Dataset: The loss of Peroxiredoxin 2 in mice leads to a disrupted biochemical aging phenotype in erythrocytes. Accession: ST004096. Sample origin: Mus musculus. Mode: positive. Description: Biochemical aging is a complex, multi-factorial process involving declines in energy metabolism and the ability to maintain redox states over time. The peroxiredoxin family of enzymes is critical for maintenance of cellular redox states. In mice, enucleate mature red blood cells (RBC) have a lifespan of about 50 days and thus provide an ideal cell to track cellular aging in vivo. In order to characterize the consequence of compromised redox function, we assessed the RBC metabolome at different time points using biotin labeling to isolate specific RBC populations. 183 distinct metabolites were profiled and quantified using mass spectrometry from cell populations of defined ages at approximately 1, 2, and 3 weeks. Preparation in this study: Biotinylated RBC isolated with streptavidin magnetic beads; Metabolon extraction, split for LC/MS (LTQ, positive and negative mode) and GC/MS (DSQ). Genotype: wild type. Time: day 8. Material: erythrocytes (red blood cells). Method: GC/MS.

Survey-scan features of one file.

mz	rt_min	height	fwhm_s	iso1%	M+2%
104.2	5.65	8.4e4	1	-	-
58.1	5.65	8.3e4	1	-	-
56.1	5.65	7.7e4	2	-	-
150.2	5.65	7.7e4	2	-	-
102.2	5.65	7.5e4	1	-	-
173.5	5.65	6.9e4	2	-	-
194.2	5.65	6.0e4	1	-	-
66.0	5.65	9.0e4	2	-	-
86.1	5.66	6.3e4	3	-	-
77.2	5.67	1.4e5	2	-	-
56.1	5.69	1.5e5	2	-	-
96.1	5.70	7.5e4	3	-	-
70.0	5.70	6.8e4	3	-	-
100.1	5.71	2.0e5	2	-	-
86.2	5.72	7.1e4	2	-	-
144.3	5.74	7.8e4	1	-	-
192.3	5.75	8.3e4	2	-	-
130.1	5.75	1.4e5	1	-	-
202.2	5.75	1.0e5	1	-	-
69.2	5.75	9.2e4	3	-	-
131.1	5.75	7.9e4	2	-	-
76.2	5.77	1.2e5	4	-	-
198.2	5.77	8.2e4	1	-	-
188.1	5.78	6.8e4	3	-	-
66.1	5.78	7.0e4	1	-	-
145.6	5.78	6.3e4	1	-	-
133.1	5.80	1.0e5	2	-	-
103.1	5.80	7.2e4	1	-	-
280.7	5.80	7.0e4	2	-	-
209.8	5.80	6.8e4	1	-	-
209.1	5.80	1.1e5	3	-	-
206.3	5.80	6.6e4	2	-	-
191.6	5.80	6.1e4	2	-	-
76.2	5.83	1.6e5	2	-	-
172.9	5.83	1.5e5	1	-	-
253.4	5.83	9.7e4	1	-	-
70.1	5.84	6.1e4	4	-	-
132.7	5.84	7.5e4	2	-	-
188.3	5.85	7.1e4	2	-	-
191.2	5.85	1.5e5	1	-	-
